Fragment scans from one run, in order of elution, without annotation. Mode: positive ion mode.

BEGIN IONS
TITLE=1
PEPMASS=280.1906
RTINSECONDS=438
280.1889 999
178.9978 107
213.9239 97
211.1126 94
163.9667 92
243.1371 90
172.9630 87
254.9321 85
262.1547 84
164.9211 82
234.1723 82
165.0822 79
214.9089 79
166.0553 77
278.2248 75
261.1696 72
240.9727 71
264.1272 69
173.1330 68
218.1977 68
233.1440 68
261.1439 65
261.1953 65
173.9851 64
183.9131 61
150.9803 59
144.8928 55
220.9403 55
END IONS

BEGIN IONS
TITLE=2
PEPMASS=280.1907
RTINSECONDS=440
280.1881 999
91.0491 103
185.9251 96
265.1955 88
149.0205 86
154.9604 86
101.9510 85
182.9494 82
257.0051 82
265.0465 82
247.0534 81
268.1204 81
108.0923 79
231.0550 78
233.1440 78
157.0983 77
186.0771 77
231.9634 77
174.1373 75
258.9806 72
259.1212 71
223.0603 70
257.9472 67
217.1964 65
237.1418 64
145.1013 63
186.1369 60
180.9816 53
END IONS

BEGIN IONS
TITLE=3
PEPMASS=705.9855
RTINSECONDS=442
644.0154 999
184.0710 279
603.1960 222
539.2278 192
645.0117 167
593.9256 162
602.3508 155
611.5536 150
475.5402 145
519.2805 135
651.7274 135
686.9631 135
422.9943 132
526.0872 132
574.9890 130
595.1630 130
505.8986 127
528.0198 127
499.1042 125
548.3284 125
688.1476 125
445.8437 122
676.1769 122
683.6964 122
341.2074 120
517.9888 120
602.0284 120
604.0370 120
END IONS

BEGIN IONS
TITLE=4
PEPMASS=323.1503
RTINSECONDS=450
323.1461 999
252.1343 258
167.1419 242
203.1646 242
173.1356 222
307.1113 206
277.1371 193
232.0878 186
280.2035 183
285.2195 180
321.2430 176
117.0672 173
215.1803 173
297.1044 173
245.1521 166
261.1728 163
119.0870 160
297.1318 153
308.1270 153
200.1463 150
281.0269 150
144.0427 147
273.7351 147
277.2150 147
241.0531 144
259.2082 140
285.2768 140
306.1877 137
END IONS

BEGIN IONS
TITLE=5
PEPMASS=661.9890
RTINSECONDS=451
659.9841 999
641.4899 147
661.9804 140
329.1731 124
452.9525 115
519.1128 110
570.6309 110
578.8275 110
633.1799 110
278.1053 106
452.8763 105
507.8747 105
525.6080 105
616.1740 105
213.0399 101
292.1342 101
582.5538 101
659.3196 101
404.9441 97
621.9530 97
336.1495 96
605.3634 92
640.9955 85
440.4102 83
580.1115 83
619.1485 83
658.1857 83
509.8275 81
END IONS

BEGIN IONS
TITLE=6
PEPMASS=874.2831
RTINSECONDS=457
874.2734 999
615.1522 196
872.2651 161
631.1588 159
253.1436 124
616.1682 121
815.2654 120
500.5195 107
701.0931 102
341.2297 100
689.2136 97
178.0513 96
426.2714 96
558.4788 94
239.1752 92
699.7922 92
517.1199 91
361.1509 89
404.9044 89
786.1819 88
253.0834 86
617.2010 84
673.3911 84
720.2933 84
379.1183 83
706.8434 81
522.3284 80
438.9540 78
END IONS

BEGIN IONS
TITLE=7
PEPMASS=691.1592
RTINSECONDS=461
616.1755 999
673.1547 641
648.1621 594
650.1374 568
570.1682 431
647.1329 394
414.8804 384
650.1843 373
534.2947 358
688.2421 347
578.2725 342
649.9864 336
675.1583 331
510.7179 321
562.9462 321
599.1562 315
593.1807 310
290.9246 305
478.7923 305
557.1682 305
340.3993 300
627.9728 294
108.9902 289
688.8113 289
499.1224 284
649.1547 279
499.1668 268
593.8872 268
END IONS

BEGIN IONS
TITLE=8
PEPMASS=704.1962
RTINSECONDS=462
644.0067 999
572.1423 212
623.2141 165
400.9414 147
622.0471 144
654.1434 142
601.0966 138
632.1605 135
621.9777 131
464.9822 126
612.1891 124
643.4778 122
573.1414 120
635.6967 120
540.1621 117
615.9520 117
473.8885 115
518.1522 115
603.1476 115
406.2911 110
462.2804 110
484.9214 108
618.1638 108
634.1471 108
352.0339 104
442.2918 101
587.1284 101
622.2407 101
END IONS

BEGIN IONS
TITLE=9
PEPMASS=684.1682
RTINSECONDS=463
656.1691 999
657.1702 397
521.1389 335
638.1565 198
684.1610 193
522.1437 114
654.1746 110
498.1480 99
579.1447 94
594.1646 94
658.1738 73
539.1467 57
593.1625 56
659.1679 51
500.1566 49
664.1269 48
639.6367 48
616.1718 47
612.1809 45
655.1661 44
496.1510 43
639.1586 43
640.1586 42
596.1446 41
479.0275 41
499.1592 39
550.1642 36
338.1779 35
END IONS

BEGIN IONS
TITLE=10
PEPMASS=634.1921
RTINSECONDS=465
616.1740 999
498.1478 267
617.1783 260
557.1616 191
614.1738 191
558.1630 172
512.1760 144
604.1449 139
609.1238 129
601.1451 125
324.2056 99
556.4439 99
559.1701 99
631.1335 98
253.0865 93
543.1402 93
602.1605 93
191.0289 92
497.9713 85
572.1885 85
544.0868 84
599.1804 84
577.1817 80
314.1756 79
287.8978 77
499.1508 77
595.0790 77
600.1063 77
END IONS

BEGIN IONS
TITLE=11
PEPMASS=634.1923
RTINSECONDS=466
616.1730 999
557.1597 455
617.1785 380
558.1678 182
618.1742 177
559.1670 159
627.0945 138
463.8734 136
618.2049 133
498.1530 126
499.4153 124
627.1499 115
526.1329 108
572.1874 108
361.1318 105
313.2052 101
614.1900 100
601.1478 98
564.1317 94
607.1388 93
531.1453 91
587.1357 91
620.2166 91
544.1841 89
547.0151 89
574.1702 89
595.5662 89
589.0807 87
END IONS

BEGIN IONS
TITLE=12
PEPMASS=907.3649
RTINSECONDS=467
616.1757 999
617.1768 415
618.1844 137
614.1852 134
285.1893 102
685.5975 102
848.2225 93
898.7361 88
619.1815 86
550.8201 85
865.1498 85
528.2031 83
638.1527 83
776.6021 83
675.7842 80
699.1130 80
662.1254 75
851.0359 74
711.0878 72
521.1510 69
657.1868 69
620.1872 68
783.5668 68
642.7762 64
672.1520 64
843.0429 63
888.8298 63
643.9827 61
END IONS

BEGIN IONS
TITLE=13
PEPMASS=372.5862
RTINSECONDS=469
338.0706 999
349.0002 964
346.0738 878
353.9546 842
271.9338 808
357.0816 799
337.0704 782
348.0734 764
347.9987 704
360.0097 686
311.9468 678
245.9413 669
313.9430 660
347.0741 643
260.0934 634
262.0775 625
299.0665 608
241.0563 599
98.9759 582
292.9854 582
330.0585 573
319.9840 556
345.0120 547
355.0800 547
358.0186 547
END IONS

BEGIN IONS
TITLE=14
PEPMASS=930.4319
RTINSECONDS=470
616.1746 999
617.1818 474
439.3210 100
620.1823 94
614.1744 89
211.1388 82
632.1591 79
749.1140 74
753.5490 72
773.9701 72
871.0898 72
311.1635 71
627.1603 68
871.4423 68
873.9057 68
616.0657 66
643.8970 66
668.8129 66
673.1329 66
560.1308 64
309.1936 63
648.1949 61
727.1194 61
748.1121 59
557.1558 57
644.0072 57
617.3160 56
701.1248 56
END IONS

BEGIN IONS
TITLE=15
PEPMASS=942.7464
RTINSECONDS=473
616.1721 999
617.1866 336
618.1849 215
614.1887 170
757.7505 154
583.6835 140
321.2101 131
583.3951 117
621.2086 117
733.5842 117
634.1672 113
693.2111 113
853.2960 113
678.1506 109
321.1278 103
831.9907 103
838.7551 103
413.9689 98
674.1504 98
764.6469 94
601.0381 92
634.0970 92
644.0080 92
320.2261 90
617.5336 90
656.1505 90
790.4397 88
891.6921 88
END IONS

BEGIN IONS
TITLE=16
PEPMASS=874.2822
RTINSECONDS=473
616.1763 999
617.1787 365
231.1096 185
618.1635 171
652.1192 134
654.2758 131
616.3373 122
686.7393 120
370.7944 118
700.1309 118
734.2635 118
830.6422 118
795.5283 115
826.2429 115
622.0447 113
812.0715 113
194.9354 111
571.1638 111
703.7831 108
346.1885 104
492.9702 104
756.6607 102
249.1099 99
719.2681 99
514.8821 97
718.1356 97
835.0071 97
481.8936 95
END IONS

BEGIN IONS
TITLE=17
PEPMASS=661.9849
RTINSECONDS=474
617.1771 999
618.1830 908
559.1713 277
619.1828 268
558.1666 264
659.9807 141
641.0076 106
499.1550 101
500.1433 88
620.1817 86
562.1058 79
437.3459 77
547.9979 77
642.0195 76
360.2135 72
616.1782 69
613.9531 68
617.5730 68
641.8834 67
586.9141 63
617.0637 63
617.6669 63
619.2507 63
544.2911 62
536.9522 61
460.5191 59
560.1682 59
578.6027 59
END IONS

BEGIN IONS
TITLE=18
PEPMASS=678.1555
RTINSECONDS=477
617.1785 999
616.1760 759
654.1669 192
557.1581 140
618.1760 129
532.9611 122
534.8511 119
676.1201 119
558.1594 117
319.0766 112
360.2020 109
177.1097 107
259.1697 104
675.1476 104
519.1536 99
456.9597 97
481.9937 94
644.1384 94
242.8361 90
343.2360 90
460.8863 90
617.2809 90
662.1245 90
340.1935 89
327.0354 85
619.1746 85
664.1165 85
297.8904 84
END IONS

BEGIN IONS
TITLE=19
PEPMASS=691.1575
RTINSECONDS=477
616.1711 999
617.1788 185
650.1356 163
615.1816 145
651.1469 137
667.9881 123
514.5341 120
162.1344 115
649.1637 108
648.1556 105
650.0266 105
403.2438 103
614.1805 103
643.9772 103
670.0945 103
408.4116 102
435.9775 102
558.1492 98
589.1579 97
611.0961 95
255.7943 93
578.1143 92
678.0154 92
557.1669 90
622.0414 88
571.5011 87
655.6505 87
674.3101 87
END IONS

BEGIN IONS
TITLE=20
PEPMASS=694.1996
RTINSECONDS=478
616.1751 999
617.1830 611
670.1613 248
327.1037 176
652.1356 169
557.1630 162
244.9402 158
598.1818 158
649.1945 153
646.1315 151
293.9194 147
643.3056 142
673.1012 142
674.2169 140
498.1576 138
612.3856 138
425.2238 135
543.3115 135
679.7264 135
636.9963 131
468.2814 126
493.0492 126
558.1575 126
633.8609 126
651.1432 120
518.2107 115
615.1890 113
649.8793 113
END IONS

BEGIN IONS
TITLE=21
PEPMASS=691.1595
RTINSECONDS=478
616.1776 999
617.1798 464
614.1841 257
557.1645 198
622.0392 171
523.1196 166
657.1494 166
661.1603 166
383.1547 164
286.1747 159
555.1580 149
645.0937 144
576.7750 139
433.2391 134
682.4584 134
602.8832 132
622.0020 127
623.8547 127
649.1561 125
470.8948 122
558.1627 120
667.5056 120
657.9915 117
617.3846 115
598.8049 112
631.2131 112
666.1129 112
674.1652 112
END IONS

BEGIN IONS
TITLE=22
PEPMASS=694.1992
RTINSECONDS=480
616.1755 999
617.1802 524
634.1868 231
557.1696 218
614.1885 193
670.1407 193
438.2046 191
490.0269 180
618.1638 168
591.1207 153
650.1356 153
652.1317 153
417.2346 134
512.1578 131
601.1791 131
616.2677 131
457.0150 127
487.3608 125
329.1731 123
651.1724 121
570.3693 119
554.3707 115
663.6242 115
434.9019 112
444.8861 108
556.1732 108
279.1118 106
555.1628 104
END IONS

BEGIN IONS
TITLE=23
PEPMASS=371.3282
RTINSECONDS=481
268.2628 999
337.0733 729
247.9288 374
346.0706 312
266.9161 203
317.9897 195
339.0712 195
349.0024 195
265.9432 192
327.2513 192
95.0866 190
328.0634 182
331.9447 182
274.2720 179
243.9508 176
324.3596 174
348.0236 174
348.1878 174
269.9442 171
320.1297 171
338.9968 171
339.1889 171
107.0884 168
358.0072 168
END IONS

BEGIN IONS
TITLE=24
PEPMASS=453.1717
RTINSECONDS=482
453.1662 999
434.1179 172
242.1234 167
305.2238 160
281.9050 155
376.8738 155
433.2986 146
224.0066 141
252.1880 132
393.1924 132
185.1093 127
389.0048 127
433.1523 125
359.2470 120
392.2183 120
341.2517 118
150.0525 115
159.1103 115
387.2091 115
405.4969 115
416.0038 115
302.1199 113
423.3669 111
357.9167 108
441.0870 108
356.8746 106
360.2436 104
383.2366 101
END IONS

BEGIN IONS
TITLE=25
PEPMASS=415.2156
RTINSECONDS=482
119.0856 999
135.0807 191
147.0614 122
354.0080 122
136.0765 118
107.0912 110
120.0916 106
142.0181 105
359.1829 105
281.1352 100
331.9810 100
390.9265 100
413.2711 96
137.0451 95
212.1578 93
326.0572 91
175.1078 86
308.9485 86
232.9162 84
355.1810 84
235.0227 81
369.0946 81
372.1943 81
295.1830 78
395.2120 74
181.0995 71
279.2481 71
257.1233 69
END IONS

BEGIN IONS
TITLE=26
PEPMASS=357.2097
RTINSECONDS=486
310.0619 999
270.2003 879
355.1849 771
315.0510 760
326.3807 738
329.0684 728
332.9462 728
225.0294 717
225.9140 717
300.9657 717
103.0764 673
303.2279 673
242.9695 652
258.8878 652
201.0539 641
327.1433 641
355.2522 641
283.0999 619
263.9299 597
329.0106 586
199.0918 565
310.1155 565
337.0696 565
337.1719 565
311.0965 554
248.9150 532
109.0961 521
281.0636 521
END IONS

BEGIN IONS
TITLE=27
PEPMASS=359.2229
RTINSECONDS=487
359.2191 999
357.1992 123
332.9390 52
329.0612 50
343.2323 50
257.9505 48
297.9488 46
328.0619 44
307.0276 44
201.0878 43
277.8033 43
310.0409 42
295.1865 42
346.0735 40
314.0204 39
333.1024 39
296.8883 38
141.0687 37
239.0888 37
266.9713 36
283.2030 36
121.0256 36
205.0069 34
224.9638 34
302.2168 34
273.1465 34
299.0801 34
313.1992 34
END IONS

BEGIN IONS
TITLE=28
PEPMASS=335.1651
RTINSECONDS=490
335.1606 999
273.9425 147
107.9662 135
286.9530 130
154.9431 128
227.1151 126
121.0650 124
209.1135 124
135.0800 122
120.0838 119
229.0176 117
299.2075 106
333.1969 106
229.2014 105
290.1985 105
230.9129 103
243.0936 98
257.1935 96
273.9096 96
273.9952 92
317.2095 92
121.1022 89
158.9296 89
169.0953 87
142.9327 80
157.0958 80
293.9330 80
275.9291 78
END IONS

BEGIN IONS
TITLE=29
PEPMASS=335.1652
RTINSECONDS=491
335.1635 999
315.1973 157
265.9156 131
201.0652 113
292.6855 109
256.1636 105
277.1006 97
317.2114 97
145.0654 93
153.0907 90
158.9321 90
249.1632 86
119.0849 85
181.0486 85
214.9497 85
242.1234 85
286.9429 83
194.9409 80
164.9214 78
331.2163 77
145.1037 75
250.9791 75
101.9500 74
333.2041 74
171.1147 72
187.1429 72
262.9254 72
313.1429 72
END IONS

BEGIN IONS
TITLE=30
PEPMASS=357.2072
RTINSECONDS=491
357.2057 999
167.0593 243
316.0444 188
355.2786 188
342.1308 181
183.9819 171
343.6897 169
220.9314 164
309.9533 159
320.0692 159
144.9958 157
176.8794 155
297.9042 147
153.0663 138
267.0950 136
295.1933 136
301.1588 133
346.0735 133
99.0531 131
193.1279 128
310.1215 128
185.0741 126
323.1422 126
355.1848 126
291.0535 124
337.6874 124
337.2451 121
226.9562 117
END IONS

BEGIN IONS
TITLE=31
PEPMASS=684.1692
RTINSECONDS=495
656.1690 999
657.1688 544
643.9957 258
646.1885 197
638.1528 190
521.1258 168
260.8869 141
499.1670 135
684.1603 133
548.3802 128
498.1501 126
595.1636 126
622.0373 124
230.9766 122
398.1014 119
405.2609 113
509.5270 111
660.4858 110
678.2078 106
553.1770 104
636.1620 104
378.1812 100
592.1766 100
644.1446 100
341.1085 99
551.1661 99
658.1749 99
522.9792 97
END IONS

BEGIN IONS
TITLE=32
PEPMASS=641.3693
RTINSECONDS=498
641.3610 999
598.2890 157
338.1667 138
97.0293 136
567.9147 134
599.4189 127
493.2306 121
622.2056 116
566.6823 112
133.1027 110
341.2111 110
217.0313 106
559.1605 106
270.9205 105
638.1423 105
385.3824 103
492.3249 101
614.1797 101
135.0754 99
540.5458 99
336.1787 97
340.9428 97
558.1633 97
369.8521 95
499.1487 95
466.3412 93
465.3348 92
512.4371 92
END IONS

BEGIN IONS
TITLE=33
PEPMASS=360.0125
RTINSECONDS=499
299.1800 999
237.0867 810
124.0193 736
221.9146 715
273.9294 715
188.0752 673
208.0816 652
232.8646 652
317.9792 652
233.1471 641
329.9102 631
307.9699 621
317.1772 621
287.1418 610
222.1044 599
176.1470 578
105.0334 568
165.1641 568
233.0747 557
319.0020 557
197.1311 547
212.9383 547
295.0771 547
258.0400 536
181.1531 526
358.2729 526
158.1077 505
249.9114 505
END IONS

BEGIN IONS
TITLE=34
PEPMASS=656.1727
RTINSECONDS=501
616.1737 999
617.1782 406
557.1658 341
337.1041 261
558.1636 201
614.1745 109
338.1084 78
555.1711 73
618.1767 62
339.1117 59
616.2568 57
477.8912 53
559.0760 43
634.2193 38
142.0751 37
630.6736 37
631.2585 37
558.0177 35
372.4248 35
598.1578 35
276.0085 34
345.9477 34
653.1358 34
229.2044 33
622.0244 33
623.0053 33
347.2111 32
635.6664 32
END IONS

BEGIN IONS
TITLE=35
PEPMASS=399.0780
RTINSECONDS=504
399.0756 999
179.0000 459
160.9929 440
149.0574 304
115.9630 278
197.0076 227
378.0029 201
105.0310 169
367.9981 145
358.0033 129
371.0756 129
383.2016 126
369.2285 124
179.0964 122
297.6912 120
334.0984 120
150.0623 119
137.0020 115
337.1067 115
202.0202 112
378.1576 110
180.0042 108
377.0171 108
267.0505 107
285.0749 107
342.0277 107
217.0322 105
285.9660 105
END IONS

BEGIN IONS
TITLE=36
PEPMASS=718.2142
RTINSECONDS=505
658.1880 999
659.1927 756
718.2066 382
633.1692 342
632.1675 319
337.1042 287
660.1864 258
656.1951 251
599.1836 222
603.1693 203
674.1837 188
617.1559 186
677.1851 160
570.1603 158
672.1826 148
575.1704 146
630.1868 141
640.2203 141
316.1364 133
655.0035 133
631.2118 131
466.0103 129
405.0843 122
642.1935 122
294.0797 120
135.1147 118
166.0886 118
640.1716 118
END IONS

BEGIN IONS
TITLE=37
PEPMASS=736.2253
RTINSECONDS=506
718.2051 999
658.1863 766
659.1836 745
719.2194 407
632.1719 331
660.1860 263
633.1694 260
599.1824 258
617.1378 187
615.1733 183
657.2009 181
616.1667 172
629.1633 164
600.1682 159
538.0134 157
631.2051 149
638.8314 144
630.1494 142
454.1225 140
583.1382 138
511.5682 131
596.1882 129
665.7178 129
720.2264 129
268.0130 127
615.1273 123
410.0947 121
422.3398 121
END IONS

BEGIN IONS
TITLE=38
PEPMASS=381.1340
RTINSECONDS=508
381.1307 999
149.0620 125
295.1971 122
360.0110 99
338.1026 97
211.9898 83
111.1219 81
368.0556 80
247.0536 77
341.0164 77
354.9074 77
245.8663 76
303.6683 74
205.0070 71
263.0643 70
311.1880 70
147.1149 69
203.0966 69
216.9326 68
341.2002 68
360.7841 67
192.9731 66
298.2032 65
342.0205 65
361.0253 65
235.0625 64
349.0865 62
350.0018 62
END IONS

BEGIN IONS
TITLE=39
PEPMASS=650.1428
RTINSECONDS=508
337.1030 999
338.1076 282
650.1381 157
647.1811 114
556.1448 109
593.1233 92
370.9247 75
615.1767 74
640.1552 68
424.9451 66
497.1324 66
236.8570 63
478.1088 62
575.7579 62
617.1725 62
648.1984 62
144.0963 61
421.8656 61
579.8002 61
335.1580 60
548.8182 60
339.2007 59
554.3475 59
555.1566 58
360.9505 55
455.9268 55
483.4631 55
532.1166 55
END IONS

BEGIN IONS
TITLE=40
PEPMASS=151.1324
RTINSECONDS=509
135.1042 999
134.0961 277
120.0797 133
151.1304 130
136.1071 88
137.1069 45
105.0355 34
121.0835 32
END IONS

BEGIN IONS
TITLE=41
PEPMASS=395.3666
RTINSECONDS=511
395.3625 999
197.2023 392
198.1872 225
377.3474 148
163.1455 113
180.1791 70
109.1030 66
183.0357 66
379.3584 66
138.1318 64
246.9159 60
378.1926 58
293.0840 57
173.1357 56
357.0025 54
299.0492 53
121.0234 51
136.1253 50
247.9302 50
319.9697 50
393.2912 50
215.2052 49
258.9808 49
371.2007 49
125.1188 49
195.0966 47
199.1453 47
199.1871 47
END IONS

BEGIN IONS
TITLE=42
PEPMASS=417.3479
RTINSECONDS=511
417.3437 999
337.1072 148
379.8237 141
215.9839 127
335.3326 119
373.2318 114
323.0922 109
401.1845 109
391.1426 107
396.0548 105
290.0223 103
392.1593 103
360.9958 101
389.6725 100
386.7199 98
368.1764 96
277.0709 94
355.1511 92
154.1193 90
342.0720 90
370.8489 90
330.0331 89
333.9421 87
400.2598 87
159.9675 83
371.6648 83
327.2227 80
371.1508 80
END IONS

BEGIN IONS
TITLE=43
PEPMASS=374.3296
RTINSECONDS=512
374.3282 999
255.2307 590
352.9342 112
208.9408 109
339.0016 104
165.0081 103
310.0093 101
311.9642 101
325.8560 101
314.9486 99
204.0961 95
230.1182 95
334.3931 93
328.9987 90
94.9605 87
245.9380 87
250.9381 85
313.2415 84
262.9254 82
302.1719 80
315.1959 80
337.9947 79
248.9339 77
203.0965 76
181.1022 74
261.1278 73
126.9666 71
264.0464 71
END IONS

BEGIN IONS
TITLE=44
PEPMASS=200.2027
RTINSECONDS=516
167.0596 999
115.0967 949
185.0877 899
184.0818 887
160.9482 874
125.0454 837
162.0889 837
134.9529 761
160.9734 749
150.0111 737
101.9506 712
155.0794 699
115.9652 674
159.9776 674
114.0890 662
100.0778 649
132.9696 649
158.9622 649
132.9329 637
195.9955 637
117.9301 612
139.1113 575
156.9462 549
179.1234 549
122.9644 537
133.9721 537
144.0007 512
176.9747 500
END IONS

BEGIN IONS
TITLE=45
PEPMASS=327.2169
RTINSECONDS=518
327.2145 999
248.8869 108
158.1028 101
325.1755 98
190.9575 93
325.2709 93
269.0893 89
225.1072 87
256.1574 87
287.1959 87
285.2752 86
297.1457 83
193.1058 81
302.1592 81
306.2993 81
273.1790 80
325.2350 80
169.1031 77
246.8597 75
265.2476 72
280.9236 70
325.2062 67
285.9224 64
184.9415 62
310.0200 61
258.9937 59
274.1667 59
262.9352 56
END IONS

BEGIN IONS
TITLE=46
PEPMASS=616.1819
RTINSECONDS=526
616.1750 999
557.1605 526
558.1640 261
559.1713 74
614.1848 56
556.1680 43
499.1589 40
498.1530 35
592.1520 28
543.1502 26
558.0883 25
518.4693 24
539.5285 24
596.1639 24
427.9122 22
441.8356 22
278.8958 22
453.4950 22
518.1929 22
555.1762 21
223.1913 20
542.1389 20
539.9947 20
556.8149 20
316.9402 19
549.9843 19
555.9840 19
344.2360 18
END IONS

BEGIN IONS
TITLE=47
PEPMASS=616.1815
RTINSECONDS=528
616.1748 999
557.1642 732
558.1643 340
614.1823 112
555.1659 81
498.1483 73
559.1682 58
556.1630 51
499.1571 46
543.1452 42
601.1483 42
462.9996 40
525.3756 36
415.9959 34
241.7923 34
472.8449 33
519.4985 33
541.8749 33
568.9447 33
148.0772 32
502.0032 31
144.0986 30
541.0022 30
285.1221 29
491.7072 29
518.4286 29
152.0755 29
310.0130 29
END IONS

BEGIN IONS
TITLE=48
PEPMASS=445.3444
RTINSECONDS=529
445.3404 999
327.8999 246
443.2912 158
118.9199 146
366.9187 135
366.9568 135
420.0486 132
415.9391 130
307.1847 128
351.1793 128
359.2548 128
397.9742 128
252.9441 125
240.9018 121
268.9620 114
434.9893 114
133.1051 112
403.1750 112
232.9406 105
279.1751 102
311.9503 102
357.9131 102
380.4601 102
407.1941 100
437.1212 100
193.1279 98
267.1439 95
409.7684 95
END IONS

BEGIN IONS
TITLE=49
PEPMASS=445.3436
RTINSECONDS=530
445.3381 999
336.1059 173
368.9993 147
140.9341 143
317.2132 140
414.8399 136
202.0174 134
391.0133 134
160.9255 125
343.2251 121
381.1981 121
208.0042 119
266.9032 114
386.9431 114
381.0659 112
133.9905 108
303.8695 108
338.1852 108
399.0548 105
325.1057 101
303.0271 99
176.8874 97
420.1669 97
386.0823 94
285.9224 92
267.1276 90
376.1789 90
240.9976 88
END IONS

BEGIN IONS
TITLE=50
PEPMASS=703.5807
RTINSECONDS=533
644.0064 999
184.0746 250
235.8841 173
285.0247 162
343.2228 138
604.9771 138
645.0001 132
676.9852 130
582.0260 127
606.2603 127
462.3447 119
240.0378 117
396.8673 114
660.1227 114
415.1603 112
606.1574 112
639.4556 110
683.1664 110
302.2448 108
208.1423 104
490.9971 104
614.9844 104
185.0769 101
483.8003 101
565.2435 101
203.1080 99
614.1703 97
655.0244 97
END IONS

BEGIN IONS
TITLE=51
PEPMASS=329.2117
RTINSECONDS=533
289.1523 999
329.2087 439
290.1524 330
327.1952 225
162.9160 182
319.0840 168
307.1565 164
188.9417 148
248.2061 137
214.0347 134
218.0980 132
256.9161 132
326.9385 132
287.1475 130
267.1440 127
263.9269 125
266.9716 125
274.0020 121
132.9284 118
271.1501 118
251.0644 114
327.2336 114
286.2726 112
240.1457 107
266.9131 107
274.9021 105
290.2869 105
298.9358 105
END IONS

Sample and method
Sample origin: Actinomyces naeslundii
Mass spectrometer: maXis
Study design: Oral bacterial isolate Actinomyces naeslundii was grown anaerobically in SHI medium and sampled at several time points to profile secreted peptidic small molecules by LC-MS/MS. The design compares extracts at different growth times, with two replicates each.
Preparation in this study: Biofilm cultures extracted with ethyl acetate, then acetonitrile/methanol; UHPLC Kinetex C18 column, Bruker maXis qTOF, ESI positive mode, m/z 100-2000, data-dependent MS/MS.
Run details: material: bacterial culture extract; medium: SHI medium
Study: Actinomyces naeslundi oral isolate
